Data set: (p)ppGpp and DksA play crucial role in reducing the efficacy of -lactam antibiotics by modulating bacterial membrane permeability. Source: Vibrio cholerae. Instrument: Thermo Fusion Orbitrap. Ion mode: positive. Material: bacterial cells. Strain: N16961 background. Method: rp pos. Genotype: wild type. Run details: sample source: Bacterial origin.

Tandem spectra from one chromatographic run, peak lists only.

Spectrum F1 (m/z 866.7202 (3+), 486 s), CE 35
| Product m/z | Abund |
| :-: | :-: |
| 50.4680 | 25 |
| 56.0499 | 31 |
| 81.4131 | 22 |
| 104.0536 | 100 |
| 127.8890 | 22 |
| 139.0048 | 26 |
| 150.0591 | 41 |
| 172.1157 | 24 |
| 217.1381 | 25 |
| 231.0988 | 25 |
| 239.8334 | 22 |
| 281.1017 | 21 |
| 447.9771 | 22 |
| 587.8498 | 29 |
| 1013.9528 | 23 |
| 1137.7733 | 26 |
| 1814.0522 | 27 |
| 1915.0079 | 22 |

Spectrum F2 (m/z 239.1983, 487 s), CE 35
| Product m/z | Abund |
| :-: | :-: |
| 77.9267 | 6 |
| 82.0548 | 5 |
| 89.0602 | 7 |
| 150.9538 | 8 |
| 183.9161 | 6 |
| 187.8648 | 6 |
| 239.1992 | 100 |

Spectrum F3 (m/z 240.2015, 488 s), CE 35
| Product m/z | Abund |
| :-: | :-: |
| 54.3109 | 41 |
| 60.4214 | 40 |
| 63.7772 | 38 |
| 67.4437 | 44 |
| 75.4176 | 43 |
| 99.6662 | 44 |
| 182.7145 | 41 |
| 240.2023 | 100 |

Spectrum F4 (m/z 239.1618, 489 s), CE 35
| Product m/z | Abund |
| :-: | :-: |
| 57.0702 | 13 |
| 73.0473 | 11 |
| 80.0499 | 10 |
| 92.8841 | 12 |
| 202.9549 | 12 |
| 239.1630 | 100 |

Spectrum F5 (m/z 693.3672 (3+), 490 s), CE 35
| Product m/z | Abund |
| :-: | :-: |
| 72.2100 | 17 |
| 72.6439 | 16 |
| 86.0970 | 100 |
| 96.1382 | 16 |
| 109.6680 | 17 |
| 124.0123 | 17 |
| 132.1025 | 30 |
| 173.5368 | 35 |
| 210.9263 | 16 |
| 215.1394 | 20 |
| 219.1352 | 30 |
| 240.5094 | 18 |
| 376.1721 | 21 |
| 418.3402 | 19 |
| 436.9113 | 18 |
| 682.6063 | 19 |
| 723.2263 | 17 |
| 1684.0956 | 17 |

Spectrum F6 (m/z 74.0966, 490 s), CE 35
| Product m/z | Abund |
| :-: | :-: |
| 73.8624 | 9 |
| 74.0604 | 27 |
| 74.0969 | 100 |

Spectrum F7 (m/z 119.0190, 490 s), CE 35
| Product m/z | Abund |
| :-: | :-: |
| 69.0702 | 100 |
| 72.0811 | 62 |
| 73.8798 | 43 |
| 83.0185 | 50 |
| 87.0808 | 63 |
| 91.0545 | 58 |
| 100.9906 | 45 |
| 111.9191 | 46 |
| 113.1163 | 40 |

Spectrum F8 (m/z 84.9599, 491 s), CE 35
| Product m/z | Abund |
| :-: | :-: |
| 51.9433 | 78 |
| 56.0138 | 79 |
| 58.0552 | 81 |
| 58.0570 | 87 |
| 58.8928 | 88 |
| 60.9414 | 78 |
| 66.0392 | 82 |
| 68.9617 | 91 |
| 70.0890 | 87 |
| 74.0047 | 85 |
| 78.8813 | 100 |
| 78.9538 | 84 |
| 79.0070 | 92 |
| 80.0191 | 80 |
| 80.1015 | 93 |
| 81.0035 | 89 |
| 81.0765 | 100 |
| 81.0791 | 90 |

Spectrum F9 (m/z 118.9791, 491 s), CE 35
| Product m/z | Abund |
| :-: | :-: |
| 53.0605 | 52 |
| 69.0703 | 63 |
| 72.0449 | 100 |
| 72.0811 | 83 |
| 94.8897 | 50 |

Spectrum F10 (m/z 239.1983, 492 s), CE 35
| Product m/z | Abund |
| :-: | :-: |
| 50.0211 | 6 |
| 67.0546 | 6 |
| 81.0702 | 8 |
| 95.0861 | 6 |
| 185.2000 | 6 |
| 239.1994 | 100 |

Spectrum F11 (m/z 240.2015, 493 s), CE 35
| Product m/z | Abund |
| :-: | :-: |
| 63.0113 | 44 |
| 72.9671 | 46 |
| 80.9481 | 69 |
| 82.0732 | 53 |
| 98.8963 | 52 |
| 104.1279 | 51 |
| 240.2022 | 100 |

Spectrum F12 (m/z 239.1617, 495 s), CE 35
| Product m/z | Abund |
| :-: | :-: |
| 81.0703 | 21 |
| 93.9262 | 16 |
| 105.0701 | 21 |
| 111.8624 | 16 |
| 239.1633 | 100 |

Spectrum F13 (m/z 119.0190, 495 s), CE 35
| Product m/z | Abund |
| :-: | :-: |
| 69.0702 | 100 |
| 75.9908 | 43 |
| 87.0809 | 70 |
| 91.0548 | 61 |
| 107.0969 | 47 |

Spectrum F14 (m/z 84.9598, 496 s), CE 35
| Product m/z | Abund |
| :-: | :-: |
| 55.0008 | 100 |
| 59.2003 | 84 |
| 59.3324 | 92 |
| 64.5896 | 84 |
| 72.8682 | 82 |
| 77.3630 | 78 |

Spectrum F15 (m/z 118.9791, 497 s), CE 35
| Product m/z | Abund |
| :-: | :-: |
| 69.0703 | 91 |
| 72.0448 | 82 |
| 87.0809 | 73 |
| 91.0547 | 100 |
| 100.9394 | 52 |
| 109.0450 | 52 |

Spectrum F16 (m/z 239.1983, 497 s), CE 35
| Product m/z | Abund |
| :-: | :-: |
| 54.0589 | 7 |
| 60.0050 | 6 |
| 81.0702 | 13 |
| 89.9507 | 6 |
| 161.9803 | 6 |
| 239.1994 | 100 |

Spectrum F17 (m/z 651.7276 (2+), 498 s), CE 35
| Product m/z | Abund |
| :-: | :-: |
| 56.0499 | 22 |
| 61.0110 | 9 |
| 70.0654 | 8 |
| 104.0534 | 100 |
| 113.0717 | 5 |
| 133.0324 | 21 |
| 150.0590 | 57 |
| 161.0750 | 6 |
| 189.0701 | 5 |
| 213.0879 | 10 |
| 246.0917 | 8 |
| 281.1004 | 9 |
| 344.1292 | 9 |
| 395.1436 | 5 |
| 483.1737 | 7 |
| 511.6843 | 7 |
| 777.2723 | 4 |

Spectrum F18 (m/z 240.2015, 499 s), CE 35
| Product m/z | Abund |
| :-: | :-: |
| 69.0141 | 37 |
| 73.0689 | 36 |
| 84.0343 | 38 |
| 178.7979 | 34 |
| 240.2018 | 100 |

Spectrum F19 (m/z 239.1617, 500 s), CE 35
| Product m/z | Abund |
| :-: | :-: |
| 81.0704 | 13 |
| 96.9559 | 13 |
| 201.8165 | 11 |
| 219.8404 | 12 |
| 239.1628 | 100 |

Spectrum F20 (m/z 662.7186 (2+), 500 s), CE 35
| Product m/z | Abund |
| :-: | :-: |
| 50.1082 | 17 |
| 60.0886 | 16 |
| 61.8108 | 16 |
| 70.0655 | 36 |
| 72.8675 | 16 |
| 93.2212 | 16 |
| 104.0533 | 47 |
| 127.4253 | 15 |
| 140.3446 | 15 |
| 227.7235 | 15 |
| 287.2964 | 15 |
| 346.1040 | 20 |
| 399.0143 | 16 |
| 420.9398 | 18 |
| 588.1974 | 18 |
| 597.2025 | 37 |
| 662.7211 | 100 |
| 812.0923 | 17 |

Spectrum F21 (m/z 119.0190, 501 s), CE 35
| Product m/z | Abund |
| :-: | :-: |
| 59.0493 | 47 |
| 69.0703 | 100 |
| 87.0806 | 61 |
| 91.0546 | 63 |
| 113.1357 | 47 |

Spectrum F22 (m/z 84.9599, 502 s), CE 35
| Product m/z | Abund |
| :-: | :-: |
| 54.7783 | 74 |
| 58.7080 | 70 |
| 69.4742 | 73 |
| 75.2884 | 81 |
| 76.5488 | 95 |
| 76.8053 | 100 |

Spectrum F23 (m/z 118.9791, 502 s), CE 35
| Product m/z | Abund |
| :-: | :-: |
| 69.0702 | 100 |
| 72.0448 | 73 |
| 72.0812 | 82 |
| 87.0809 | 67 |
| 91.0547 | 59 |

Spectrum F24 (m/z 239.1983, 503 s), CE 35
| Product m/z | Abund |
| :-: | :-: |
| 80.9483 | 9 |
| 95.0858 | 9 |
| 109.1013 | 7 |
| 149.1832 | 6 |
| 239.1993 | 100 |

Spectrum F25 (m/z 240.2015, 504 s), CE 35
| Product m/z | Abund |
| :-: | :-: |
| 72.0556 | 41 |
| 92.8634 | 45 |
| 194.8443 | 39 |
| 240.2025 | 100 |

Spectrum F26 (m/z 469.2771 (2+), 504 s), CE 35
| Product m/z | Abund |
| :-: | :-: |
| 75.3998 | 3 |
| 76.2185 | 2 |
| 80.9482 | 3 |
| 89.0601 | 5 |
| 114.6818 | 3 |
| 124.0598 | 3 |
| 151.2649 | 2 |
| 173.5473 | 9 |
| 185.6749 | 3 |
| 210.3669 | 3 |
| 219.3587 | 3 |
| 229.4854 | 3 |
| 315.5320 | 3 |
| 336.7629 | 3 |
| 433.2586 | 3 |
| 451.2701 | 6 |
| 469.2791 | 100 |
| 676.7456 | 3 |

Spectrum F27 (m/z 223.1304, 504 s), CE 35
| Product m/z | Abund |
| :-: | :-: |
| 80.9482 | 34 |
| 149.0239 | 100 |
| 149.9895 | 33 |
| 163.0318 | 30 |
| 191.1052 | 71 |
| 203.8747 | 30 |
| 209.0127 | 62 |
| 223.1320 | 41 |

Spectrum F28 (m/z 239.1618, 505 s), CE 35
| Product m/z | Abund |
| :-: | :-: |
| 57.0702 | 18 |
| 69.0703 | 15 |
| 81.0702 | 15 |
| 123.0809 | 21 |
| 193.1226 | 16 |
| 208.0137 | 14 |
| 239.1630 | 100 |

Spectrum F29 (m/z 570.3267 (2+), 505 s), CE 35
| Product m/z | Abund |
| :-: | :-: |
| 59.5561 | 12 |
| 70.0656 | 69 |
| 86.0970 | 100 |
| 110.0719 | 22 |
| 182.0815 | 12 |
| 183.1499 | 24 |
| 211.1449 | 19 |
| 239.1155 | 16 |
| 295.1659 | 25 |
| 366.7074 | 32 |
| 367.2071 | 14 |
| 423.2488 | 15 |
| 505.3055 | 17 |
| 617.3455 | 16 |
| 635.3551 | 49 |
| 845.4886 | 17 |
| 943.3812 | 11 |
| 983.4229 | 12 |

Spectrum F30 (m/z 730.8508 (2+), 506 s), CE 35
| Product m/z | Abund |
| :-: | :-: |
| 59.3404 | 22 |
| 70.3910 | 21 |
| 72.0811 | 59 |
| 86.0967 | 91 |
| 91.6669 | 22 |
| 186.0880 | 25 |
| 203.0672 | 39 |
| 223.7882 | 22 |
| 273.1207 | 21 |
| 284.1253 | 55 |
| 316.1520 | 22 |
| 322.7715 | 26 |
| 381.4832 | 24 |
| 431.1787 | 100 |
| 516.2687 | 32 |
| 544.2629 | 92 |
| 818.9028 | 22 |
| 1013.8947 | 23 |

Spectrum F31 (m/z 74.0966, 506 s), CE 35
| Product m/z | Abund |
| :-: | :-: |
| 54.5569 | 7 |
| 59.0560 | 6 |
| 60.5959 | 7 |
| 67.0399 | 9 |
| 67.7183 | 8 |
| 72.3569 | 7 |
| 74.0969 | 100 |

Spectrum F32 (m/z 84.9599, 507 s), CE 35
| Product m/z | Abund |
| :-: | :-: |
| 51.0571 | 87 |
| 56.9006 | 88 |
| 57.5544 | 79 |
| 58.6513 | 87 |
| 64.4223 | 93 |
| 67.9454 | 100 |
| 68.5645 | 81 |

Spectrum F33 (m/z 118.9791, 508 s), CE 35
| Product m/z | Abund |
| :-: | :-: |
| 69.0702 | 100 |
| 72.0448 | 86 |
| 72.0811 | 77 |
| 87.0807 | 78 |
| 91.0546 | 63 |

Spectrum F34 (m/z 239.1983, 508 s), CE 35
| Product m/z | Abund |
| :-: | :-: |
| 65.9695 | 5 |
| 66.9939 | 5 |
| 70.0874 | 5 |
| 109.0649 | 5 |
| 111.9977 | 5 |
| 137.8573 | 5 |
| 193.1236 | 5 |
| 211.2669 | 5 |
| 239.1991 | 100 |

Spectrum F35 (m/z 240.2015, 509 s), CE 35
| Product m/z | Abund |
| :-: | :-: |
| 108.9331 | 41 |
| 125.0820 | 38 |
| 174.9500 | 44 |
| 234.7833 | 41 |
| 240.2031 | 100 |

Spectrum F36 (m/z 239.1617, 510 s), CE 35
| Product m/z | Abund |
| :-: | :-: |
| 67.0545 | 13 |
| 80.9482 | 16 |
| 81.0702 | 31 |
| 113.0601 | 47 |
| 127.0757 | 47 |
| 178.8799 | 13 |
| 190.7971 | 13 |
| 239.1629 | 100 |

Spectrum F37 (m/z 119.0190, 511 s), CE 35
| Product m/z | Abund |
| :-: | :-: |
| 54.9981 | 67 |
| 71.0602 | 65 |
| 72.0448 | 86 |
| 72.0811 | 72 |
| 87.0807 | 100 |
| 95.9178 | 75 |
| 114.1213 | 66 |

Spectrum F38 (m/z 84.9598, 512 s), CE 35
| Product m/z | Abund |
| :-: | :-: |
| 52.7387 | 94 |
| 56.7730 | 95 |
| 59.6934 | 88 |
| 60.1207 | 90 |
| 67.4054 | 100 |

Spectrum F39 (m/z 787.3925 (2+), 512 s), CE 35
| Product m/z | Abund |
| :-: | :-: |
| 70.0089 | 19 |
| 70.0654 | 26 |
| 72.0811 | 48 |
| 86.0970 | 100 |
| 201.1240 | 41 |
| 229.1198 | 28 |
| 284.1259 | 62 |
| 298.1416 | 20 |
| 316.1516 | 22 |
| 342.2042 | 26 |
| 431.1792 | 41 |
| 526.2526 | 29 |
| 544.2622 | 44 |
| 639.3372 | 23 |
| 657.3482 | 98 |
| 658.3496 | 18 |
| 917.4488 | 19 |
| 1041.6523 | 17 |

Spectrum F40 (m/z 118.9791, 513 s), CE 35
| Product m/z | Abund |
| :-: | :-: |
| 68.0821 | 47 |
| 70.9682 | 48 |
| 72.0447 | 100 |
| 72.0811 | 63 |
| 91.0549 | 62 |
| 115.8656 | 49 |

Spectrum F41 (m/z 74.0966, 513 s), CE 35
| Product m/z | Abund |
| :-: | :-: |
| 52.4813 | 6 |
| 52.4935 | 6 |
| 56.1118 | 6 |
| 62.2614 | 7 |
| 66.1600 | 6 |
| 74.0969 | 100 |

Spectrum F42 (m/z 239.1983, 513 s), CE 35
| Product m/z | Abund |
| :-: | :-: |
| 52.0573 | 6 |
| 81.0703 | 10 |
| 109.0653 | 11 |
| 113.0602 | 14 |
| 119.0862 | 6 |
| 127.0758 | 10 |
| 129.1355 | 6 |
| 225.9011 | 5 |
| 239.1992 | 100 |

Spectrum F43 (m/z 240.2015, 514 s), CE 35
| Product m/z | Abund |
| :-: | :-: |
| 82.9451 | 35 |
| 96.0447 | 29 |
| 96.9449 | 30 |
| 151.1902 | 30 |
| 165.1024 | 36 |
| 240.2023 | 100 |

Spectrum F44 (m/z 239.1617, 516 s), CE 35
| Product m/z | Abund |
| :-: | :-: |
| 55.0745 | 12 |
| 67.0546 | 23 |
| 81.0704 | 25 |
| 109.0653 | 23 |
| 113.0603 | 16 |
| 127.0760 | 28 |
| 133.1013 | 17 |
| 137.0604 | 13 |
| 202.9709 | 12 |
| 214.1454 | 12 |
| 239.1626 | 100 |

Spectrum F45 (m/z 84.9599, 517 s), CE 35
| Product m/z | Abund |
| :-: | :-: |
| 54.6331 | 86 |
| 56.8995 | 88 |
| 68.2570 | 93 |
| 69.3303 | 92 |
| 74.7956 | 100 |

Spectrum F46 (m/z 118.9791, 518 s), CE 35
| Product m/z | Abund |
| :-: | :-: |
| 56.9250 | 68 |
| 69.0702 | 88 |
| 91.0548 | 100 |

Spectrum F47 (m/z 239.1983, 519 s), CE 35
| Product m/z | Abund |
| :-: | :-: |
| 50.9232 | 5 |
| 81.0702 | 10 |
| 83.0223 | 5 |
| 95.8986 | 5 |
| 120.0120 | 5 |
| 121.1014 | 7 |
| 127.0758 | 7 |
| 164.7994 | 5 |
| 239.1992 | 100 |

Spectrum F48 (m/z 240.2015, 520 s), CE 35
| Product m/z | Abund |
| :-: | :-: |
| 67.3561 | 48 |
| 70.0075 | 42 |
| 83.5482 | 38 |
| 96.0543 | 43 |
| 103.4386 | 40 |
| 151.7896 | 38 |
| 240.2031 | 100 |

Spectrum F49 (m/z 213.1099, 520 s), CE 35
| Product m/z | Abund |
| :-: | :-: |
| 84.9601 | 1 |
| 213.1108 | 100 |

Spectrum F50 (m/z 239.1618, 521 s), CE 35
| Product m/z | Abund |
| :-: | :-: |
| 66.8798 | 23 |
| 109.0652 | 32 |
| 112.1514 | 27 |
| 123.0447 | 56 |
| 123.0808 | 42 |
| 125.0191 | 40 |
| 239.1626 | 100 |

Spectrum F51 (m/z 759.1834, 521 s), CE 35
| Product m/z | Abund |
| :-: | :-: |
| 104.0311 | 4 |
| 194.0499 | 4 |
| 204.0796 | 5 |
| 308.0101 | 5 |
| 330.0546 | 6 |
| 347.0586 | 6 |
| 348.0662 | 32 |
| 361.0975 | 16 |
| 365.0697 | 4 |
| 404.1159 | 26 |
| 405.1242 | 39 |
| 406.0476 | 4 |
| 423.5074 | 4 |
| 540.1318 | 15 |
| 567.8845 | 4 |
| 617.1946 | 5 |
| 623.1689 | 51 |
| 759.1859 | 100 |

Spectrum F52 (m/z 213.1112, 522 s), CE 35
| Product m/z | Abund |
| :-: | :-: |
| 84.9600 | 1 |
| 123.0809 | 1 |
| 124.0843 | 1 |
| 154.0951 | 1 |
| 213.1108 | 100 |

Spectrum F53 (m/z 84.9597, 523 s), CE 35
| Product m/z | Abund |
| :-: | :-: |
| 57.1049 | 97 |
| 65.2499 | 100 |
| 75.7875 | 83 |

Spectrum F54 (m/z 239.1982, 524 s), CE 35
| Product m/z | Abund |
| :-: | :-: |
| 73.0938 | 8 |
| 81.0702 | 20 |
| 93.1171 | 9 |
| 95.0859 | 15 |
| 119.0859 | 12 |
| 123.0445 | 31 |
| 123.0809 | 12 |
| 193.1235 | 14 |
| 212.9669 | 9 |
| 234.8195 | 9 |
| 239.1994 | 100 |

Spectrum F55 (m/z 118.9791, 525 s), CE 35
| Product m/z | Abund |
| :-: | :-: |
| 62.9913 | 53 |
| 63.0079 | 59 |
| 69.0703 | 64 |
| 72.0449 | 100 |
| 87.0447 | 58 |
| 87.0813 | 54 |
| 108.9271 | 56 |

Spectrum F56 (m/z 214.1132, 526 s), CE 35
| Product m/z | Abund |
| :-: | :-: |
| 95.0495 | 22 |
| 105.0452 | 7 |
| 141.0011 | 11 |
| 214.1140 | 100 |

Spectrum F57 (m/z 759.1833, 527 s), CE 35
| Product m/z | Abund |
| :-: | :-: |
| 62.9566 | 7 |
| 229.8926 | 8 |
| 260.0927 | 9 |
| 294.8833 | 9 |
| 348.0659 | 40 |
| 352.0374 | 7 |
| 361.0978 | 12 |
| 365.6656 | 7 |
| 404.1163 | 32 |
| 405.1237 | 44 |
| 466.0460 | 9 |
| 522.1240 | 9 |
| 540.1337 | 10 |
| 562.2541 | 8 |
| 623.1705 | 65 |
| 630.9306 | 8 |
| 663.4777 | 8 |
| 759.1868 | 100 |

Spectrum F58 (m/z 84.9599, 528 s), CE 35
| Product m/z | Abund |
| :-: | :-: |
| 60.2375 | 100 |
| 64.5237 | 91 |
| 79.9363 | 100 |

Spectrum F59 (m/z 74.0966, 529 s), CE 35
| Product m/z | Abund |
| :-: | :-: |
| 53.7174 | 5 |
| 54.1976 | 5 |
| 55.0546 | 7 |
| 74.0969 | 100 |

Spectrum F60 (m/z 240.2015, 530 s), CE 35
| Product m/z | Abund |
| :-: | :-: |
| 51.9693 | 26 |
| 74.0144 | 29 |
| 91.0514 | 24 |
| 141.8162 | 27 |
| 161.1978 | 28 |
| 240.2026 | 100 |

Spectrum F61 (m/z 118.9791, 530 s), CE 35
| Product m/z | Abund |
| :-: | :-: |
| 69.0701 | 79 |
| 72.0447 | 84 |
| 72.0811 | 100 |
| 96.0029 | 76 |
| 106.9077 | 78 |
| 108.0415 | 85 |
| 116.8988 | 72 |

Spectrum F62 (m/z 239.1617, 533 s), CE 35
| Product m/z | Abund |
| :-: | :-: |
| 78.8944 | 8 |
| 95.0860 | 10 |
| 101.0774 | 9 |
| 107.0862 | 13 |
| 119.0860 | 15 |
| 123.0445 | 22 |
| 123.0810 | 17 |
| 193.1233 | 13 |
| 239.1629 | 100 |

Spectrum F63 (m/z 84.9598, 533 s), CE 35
| Product m/z | Abund |
| :-: | :-: |
| 51.1246 | 75 |
| 52.0386 | 80 |
| 56.2112 | 76 |
| 67.3627 | 77 |
| 72.9082 | 81 |
| 73.7854 | 100 |
| 79.7673 | 66 |
| 79.9634 | 69 |
| 80.3615 | 86 |

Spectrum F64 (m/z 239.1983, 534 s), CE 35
| Product m/z | Abund |
| :-: | :-: |
| 51.9261 | 6 |
| 67.0546 | 9 |
| 69.9509 | 6 |
| 71.0495 | 5 |
| 86.0954 | 6 |
| 101.9380 | 7 |
| 121.0647 | 6 |
| 123.0447 | 12 |
| 123.0808 | 7 |
| 151.0761 | 8 |
| 230.1959 | 5 |
| 239.1993 | 100 |

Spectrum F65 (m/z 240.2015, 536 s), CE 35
| Product m/z | Abund |
| :-: | :-: |
| 93.1147 | 37 |
| 104.9594 | 36 |
| 162.8058 | 38 |
| 188.9598 | 47 |
| 196.0126 | 37 |
| 240.2028 | 100 |

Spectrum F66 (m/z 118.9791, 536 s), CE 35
| Product m/z | Abund |
| :-: | :-: |
| 54.0151 | 67 |
| 72.0448 | 100 |
| 72.0811 | 94 |
| 97.9749 | 69 |

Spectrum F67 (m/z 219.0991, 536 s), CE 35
| Product m/z | Abund |
| :-: | :-: |
| 59.0494 | 38 |
| 95.0495 | 46 |
| 105.0454 | 32 |
| 128.9858 | 32 |
| 143.1027 | 32 |
| 159.0811 | 39 |
| 173.0966 | 48 |
| 175.0024 | 70 |
| 178.9736 | 33 |
| 179.7951 | 31 |
| 190.9973 | 35 |
| 205.0130 | 100 |
| 219.1006 | 38 |

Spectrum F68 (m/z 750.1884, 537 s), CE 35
| Product m/z | Abund |
| :-: | :-: |
| 96.0811 | 4 |
| 430.0895 | 3 |
| 446.0831 | 3 |
| 456.0700 | 11 |
| 458.0854 | 3 |
| 495.1170 | 8 |
| 513.1273 | 75 |
| 531.1382 | 25 |
| 750.1921 | 100 |

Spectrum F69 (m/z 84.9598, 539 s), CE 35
| Product m/z | Abund |
| :-: | :-: |
| 53.4293 | 97 |
| 60.1720 | 86 |
| 64.4953 | 87 |
| 74.1006 | 100 |

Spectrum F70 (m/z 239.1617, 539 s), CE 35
| Product m/z | Abund |
| :-: | :-: |
| 80.9481 | 11 |
| 91.0547 | 10 |
| 95.0860 | 15 |
| 105.0337 | 10 |
| 105.0704 | 10 |
| 107.0861 | 13 |
| 115.1366 | 10 |
| 123.0446 | 10 |
| 125.8901 | 10 |
| 138.1205 | 11 |
| 197.9632 | 10 |
| 221.1557 | 13 |
| 239.1631 | 100 |

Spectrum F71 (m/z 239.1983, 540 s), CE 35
| Product m/z | Abund |
| :-: | :-: |
| 52.0111 | 5 |
| 95.0859 | 6 |
| 105.0342 | 8 |
| 109.1012 | 6 |
| 139.8810 | 6 |
| 151.0758 | 8 |
| 153.9921 | 6 |
| 221.1546 | 7 |
| 239.1992 | 100 |

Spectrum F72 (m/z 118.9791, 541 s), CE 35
| Product m/z | Abund |
| :-: | :-: |
| 59.0494 | 81 |
| 69.0702 | 71 |
| 72.0448 | 80 |
| 72.0811 | 100 |
| 75.9092 | 65 |
| 83.8970 | 74 |

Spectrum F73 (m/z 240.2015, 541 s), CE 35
| Product m/z | Abund |
| :-: | :-: |
| 57.9766 | 43 |
| 61.0835 | 47 |
| 108.9282 | 45 |
| 133.8992 | 43 |
| 194.1254 | 45 |
| 240.2018 | 100 |

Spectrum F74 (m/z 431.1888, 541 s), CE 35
| Product m/z | Abund |
| :-: | :-: |
| 67.0018 | 6 |
| 87.9350 | 6 |
| 254.7648 | 6 |
| 280.9502 | 7 |
| 385.1854 | 22 |
| 431.1913 | 100 |
